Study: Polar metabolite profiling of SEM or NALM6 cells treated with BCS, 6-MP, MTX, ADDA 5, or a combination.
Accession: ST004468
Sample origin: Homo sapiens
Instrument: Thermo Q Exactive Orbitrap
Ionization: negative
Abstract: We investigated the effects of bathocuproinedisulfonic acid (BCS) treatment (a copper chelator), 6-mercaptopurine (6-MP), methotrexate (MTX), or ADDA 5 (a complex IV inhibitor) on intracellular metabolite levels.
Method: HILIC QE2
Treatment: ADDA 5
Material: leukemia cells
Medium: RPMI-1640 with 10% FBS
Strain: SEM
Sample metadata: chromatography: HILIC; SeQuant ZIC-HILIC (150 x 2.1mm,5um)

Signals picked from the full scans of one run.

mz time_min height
110.026 7.75 5.0e5
189.053 7.75 3.5e5
166.016 7.75 2.1e5
419.065 7.80 4.6e5
575.107 7.82 2.3e5
549.987 7.82 2.2e5
257.031 7.83 2.3e6
233.031 7.83 1.3e6
243.051 7.83 1.1e6
294.083 7.83 4.8e5
286.057 7.83 4.0e5
398.058 7.83 3.8e5
316.068 7.83 2.0e5
85.030 7.85 1.1e6
138.987 7.85 8.6e5
167.006 7.85 7.6e5
71.014 7.85 4.7e5
112.990 7.85 2.1e5
101.025 7.88 1.7e6
99.009 7.88 1.2e6
192.024 7.88 7.7e5
117.021 7.88 5.9e5
86.025 7.88 5.7e5
401.058 7.88 4.6e5
324.066 7.88 4.4e5
102.020 7.88 3.8e5
110.992 7.88 3.0e5
485.127 7.88 2.8e5
389.074 7.88 2.7e5
404.064 7.88 2.5e5
486.111 7.88 2.3e5
122.992 7.88 2.0e5
144.032 7.88 2.0e5
425.058 7.88 2.0e5
586.993 7.90 5.8e5
357.095 7.90 4.6e5
206.031 7.90 2.6e6
87.009 7.90 2.4e6
209.031 7.90 1.4e6
201.041 7.90 1.3e6
119.036 7.90 5.3e5
177.042 7.90 5.3e5
83.014 7.90 4.5e5
172.034 7.90 3.6e5
151.998 7.90 2.9e5
74.025 7.90 2.7e5
170.011 7.90 2.7e5
200.105 7.90 2.5e5
123.010 7.90 2.5e5
189.042 7.90 2.4e5
126.021 7.90 2.3e5
143.036 7.90 2.2e5
83.025 7.90 2.2e5
200.999 7.90 2.0e5
127.042 7.90 2.0e5
88.004 7.92 3.3e6
138.021 7.92 3.0e6
138.003 7.92 2.8e6
182.010 7.92 2.4e6
409.044 7.92 2.1e6
390.049 7.92 2.0e6
153.021 7.92 2.0e6
181.993 7.92 1.8e6
406.044 7.92 1.6e6
80.965 7.92 1.2e6
162.042 7.92 1.1e6
192.052 7.92 1.1e6
305.052 7.92 1.0e6
390.037 7.92 8.8e5
229.977 7.92 8.3e5
127.005 7.92 8.1e5
505.065 7.92 7.8e5
135.946 7.92 7.3e5
168.014 7.92 7.1e5
159.031 7.92 6.8e5
304.048 7.92 6.8e5
113.026 7.92 6.7e5
125.026 7.92 6.1e5
249.043 7.92 5.6e5
183.042 7.92 5.5e5
183.031 7.92 5.2e5
260.993 7.92 5.0e5
389.053 7.92 5.0e5
291.008 7.92 4.7e5
217.036 7.92 4.3e5
422.004 7.92 4.3e5
110.026 7.92 4.2e5
135.058 7.92 4.0e5
426.938 7.92 3.9e5
405.060 7.92 3.9e5
229.036 7.92 3.8e5
245.031 7.92 3.8e5
263.041 7.92 3.6e5
325.998 7.92 3.4e5
100.040 7.92 3.2e5
245.972 7.92 3.2e5
161.010 7.92 3.1e5
155.036 7.92 3.1e5
185.988 7.92 3.0e5
224.003 7.92 2.9e5
122.026 7.92 2.9e5
790.941 7.92 2.8e5
121.001 7.92 2.6e5
279.053 7.92 2.6e5
142.016 7.92 2.5e5
218.031 7.92 2.3e5
128.000 7.92 2.2e5
199.026 7.92 2.2e5
426.070 7.92 2.1e5
251.998 7.92 2.1e5
132.032 7.92 2.1e5
425.004 7.92 2.0e5
258.062 7.92 2.0e5
277.944 7.92 2.0e5
625.952 7.92 1.9e5
189.005 7.92 1.9e5
259.046 7.94 1.5e6
403.061 7.94 1.0e6
330.047 7.94 9.6e5
262.057 7.94 8.6e5
272.089 7.94 7.0e5
408.060 7.94 6.8e5
303.036 7.94 6.6e5
234.062 7.94 5.8e5
331.049 7.94 5.3e5
377.073 7.94 4.9e5
523.075 7.94 4.7e5
424.054 7.94 4.5e5
382.063 7.94 4.1e5
427.054 7.94 3.9e5
405.047 7.94 3.9e5
504.082 7.94 3.7e5
364.052 7.94 2.8e5
334.059 7.94 2.7e5
449.075 7.94 2.7e5
350.073 7.94 2.6e5
364.069 7.94 2.5e5
511.075 7.94 2.2e5
403.033 7.94 2.1e5
381.079 7.95 3.9e5
366.971 7.95 2.2e5
256.047 7.95 2.0e5
431.077 8.02 6.7e5
383.046 8.02 6.1e5
375.038 8.02 4.2e5
263.077 8.02 3.7e5
233.048 8.02 2.4e5
183.078 8.02 2.3e5
378.049 8.05 1.5e6
99.009 8.05 1.2e6
86.025 8.05 6.5e5
523.132 8.05 6.0e5
230.067 8.05 5.8e5
465.070 8.05 5.4e5
361.058 8.05 4.7e5
336.074 8.05 4.2e5
377.053 8.05 4.0e5
287.052 8.05 3.4e5
276.041 8.05 3.4e5
243.062 8.05 3.2e5
201.089 8.05 2.8e5
111.021 8.05 2.8e5
143.109 8.05 2.5e5
247.094 8.05 2.3e5
328.068 8.05 2.1e5
319.068 8.05 2.1e5
393.049 8.05 2.0e5
345.028 8.05 2.0e5
362.054 8.07 1.5e6
277.037 8.07 1.4e6
380.065 8.07 9.2e5
477.070 8.07 6.2e5
433.080 8.07 5.4e5
319.079 8.07 4.0e5
270.008 8.07 3.3e5
495.080 8.07 2.0e5
327.048 8.07 2.0e6
362.042 8.07 1.5e6
346.078 8.07 9.0e5
100.040 8.07 2.9e5
163.018 8.07 2.5e5
151.998 8.07 2.5e5
397.008 8.07 2.4e5
379.069 8.07 2.3e5
87.009 8.10 2.2e6
94.981 8.10 2.0e6
153.068 8.10 1.7e6
189.022 8.10 2.5e5
123.058 8.12 1.5e6
255.062 8.12 7.8e5
71.014 8.12 5.2e5
222.063 8.12 4.8e5
98.025 8.12 4.2e5
328.051 8.12 2.7e5
152.060 8.12 2.6e5
320.063 8.15 2.0e6
337.048 8.15 1.5e6
455.041 8.15 7.4e5
121.042 8.15 5.1e5
415.100 8.15 4.0e5
335.064 8.15 3.1e5
112.990 8.15 2.3e5
76.970 8.15 2.2e5
403.556 8.17 2.9e5
229.959 8.17 8.9e5
163.019 8.17 5.2e5
157.125 8.17 3.7e5
372.073 8.17 3.7e5
808.122 8.17 3.3e5
140.037 8.17 3.0e5
166.055 8.17 2.9e5
162.970 8.17 2.8e5
256.237 8.17 2.2e5
402.992 8.19 6.7e5
291.053 8.20 2.1e6
133.016 8.20 1.9e6
71.014 8.20 8.6e5
355.052 8.20 7.7e5
376.050 8.20 4.5e5
290.057 8.20 4.3e5
219.051 8.20 4.1e5
275.002 8.20 3.8e5
102.020 8.20 3.3e5
247.063 8.20 3.2e5
258.023 8.20 3.1e5
212.057 8.20 2.9e5
170.047 8.20 2.5e5
231.032 8.20 2.3e5
396.971 8.20 2.1e5
369.013 8.21 1.7e6
283.264 8.21 5.8e5
446.991 8.21 5.1e5
373.070 8.22 1.7e6
327.057 8.22 1.7e6
109.042 8.22 1.3e6
212.076 8.22 1.2e6
255.233 8.22 8.5e5
367.069 8.22 8.0e5
157.063 8.22 6.3e5
246.062 8.22 6.2e5
153.032 8.22 4.2e5
393.079 8.22 4.1e5
219.176 8.22 2.7e5
115.078 8.22 2.7e5
413.084 8.22 2.5e5
250.985 8.22 2.0e5
349.014 8.24 3.3e5
335.027 8.24 2.7e5
96.009 8.24 2.6e5
375.085 8.24 2.1e5
315.034 8.24 1.9e5
87.009 8.29 1.9e6
365.084 8.29 9.7e5
163.018 8.29 9.5e5
353.009 8.29 9.5e5
349.039 8.29 9.2e5
428.095 8.29 9.1e5
345.075 8.29 6.5e5
83.014 8.29 4.8e5
262.018 8.29 4.3e5
371.029 8.29 4.1e5
322.002 8.29 3.8e5
305.024 8.29 3.6e5
106.997 8.29 3.3e5
328.013 8.29 3.2e5
322.994 8.29 2.7e5
515.035 8.29 2.6e5
339.063 8.29 2.3e5
383.064 8.29 1.9e5
104.007 8.32 2.3e6
191.040 8.32 4.1e5
327.057 8.34 3.6e6
101.025 8.34 2.4e6
143.000 8.34 1.5e6
211.002 8.34 8.4e5
355.052 8.34 7.3e5
192.024 8.34 4.6e5
246.047 8.34 3.7e5
102.977 8.34 3.3e5
100.040 8.34 3.2e5
148.035 8.34 2.6e5
336.062 8.37 3.2e6
339.074 8.37 2.7e6
313.023 8.37 2.6e6
316.991 8.37 1.7e6
291.083 8.37 1.7e6
323.008 8.37 1.3e6
262.062 8.37 1.1e6
356.110 8.37 1.1e6
295.013 8.37 1.0e6
226.997 8.37 9.4e5
487.040 8.37 9.4e5
321.046 8.37 8.5e5
329.072 8.37 7.6e5
273.073 8.37 7.2e5
459.045 8.37 7.1e5
341.975 8.37 6.1e5
338.077 8.37 5.9e5
229.977 8.37 5.5e5
293.069 8.37 4.6e5
234.062 8.37 4.6e5
293.051 8.37 4.5e5
418.996 8.37 4.3e5
343.034 8.37 4.1e5
249.043 8.37 3.9e5
247.027 8.37 3.6e5
391.001 8.37 3.5e5
318.083 8.37 3.4e5
380.986 8.37 3.3e5
351.002 8.37 3.3e5
245.031 8.37 2.6e5
226.047 8.37 2.5e5
353.019 8.37 2.3e5
351.055 8.37 2.2e5
226.013 8.37 2.2e5
352.057 8.37 2.1e5
431.050 8.37 2.0e5
325.024 8.37 2.0e5
325.058 8.37 1.9e5
664.119 8.41 4.0e5
309.046 8.44 2.6e6
357.058 8.44 2.5e6
166.045 8.44 2.3e6
226.997 8.44 1.9e6
327.057 8.44 1.5e6
281.051 8.44 1.2e6
263.041 8.44 5.3e5
228.994 8.44 5.2e5
274.057 8.44 3.7e5
259.057 8.44 3.3e5
226.013 8.44 3.0e5
307.067 8.44 2.3e5
285.073 8.44 2.1e5
198.991 8.46 1.4e6
197.809 8.46 8.8e5
195.812 8.46 8.4e5
212.076 8.46 6.6e5
199.806 8.46 4.5e5
290.099 8.46 2.9e5
147.058 8.46 2.4e5
362.084 8.49 2.1e5
281.051 8.51 1.6e6
353.054 8.51 1.1e6
262.057 8.51 9.0e5
241.047 8.51 4.9e5
261.072 8.51 3.6e5
405.068 8.51 3.3e5
135.058 8.51 3.0e5
138.987 8.51 2.7e5
347.063 8.51 2.6e5
310.998 8.51 2.4e5
403.061 8.51 2.4e5
449.106 8.51 2.2e5
337.088 8.51 2.1e5
317.063 8.51 2.0e5
189.022 8.51 2.0e5
289.037 8.53 3.6e6
348.058 8.53 1.5e6
277.057 8.53 1.2e6
288.041 8.53 1.0e6
230.067 8.53 9.0e5
351.038 8.53 8.6e5
286.057 8.53 8.4e5
362.054 8.53 6.8e5
323.043 8.53 6.7e5
292.068 8.53 5.1e5
334.059 8.53 4.5e5
330.047 8.53 3.4e5
245.078 8.53 2.6e5
350.042 8.53 2.4e5
305.032 8.53 2.1e5
99.009 8.54 3.3e6
88.004 8.54 2.6e6
138.021 8.54 2.2e6
174.042 8.54 1.6e6
209.031 8.54 1.4e6
111.010 8.54 9.9e5
154.016 8.54 8.0e5
145.002 8.54 7.6e5
206.031 8.54 7.6e5
336.057 8.54 6.2e5
200.021 8.54 5.2e5
135.946 8.54 4.6e5
100.040 8.54 4.0e5
158.995 8.54 3.7e5
232.047 8.54 2.9e5
364.070 8.54 2.1e5
182.010 8.56 2.5e6
160.026 8.56 1.5e6
316.036 8.56 9.1e5
302.052 8.56 6.4e5
119.036 8.56 5.5e5
344.043 8.56 5.1e5
152.037 8.56 4.6e5
141.021 8.56 4.6e5
171.031 8.56 4.1e5
125.026 8.56 3.5e5
310.050 8.56 3.4e5
72.993 8.56 3.1e5
435.059 8.56 2.9e5
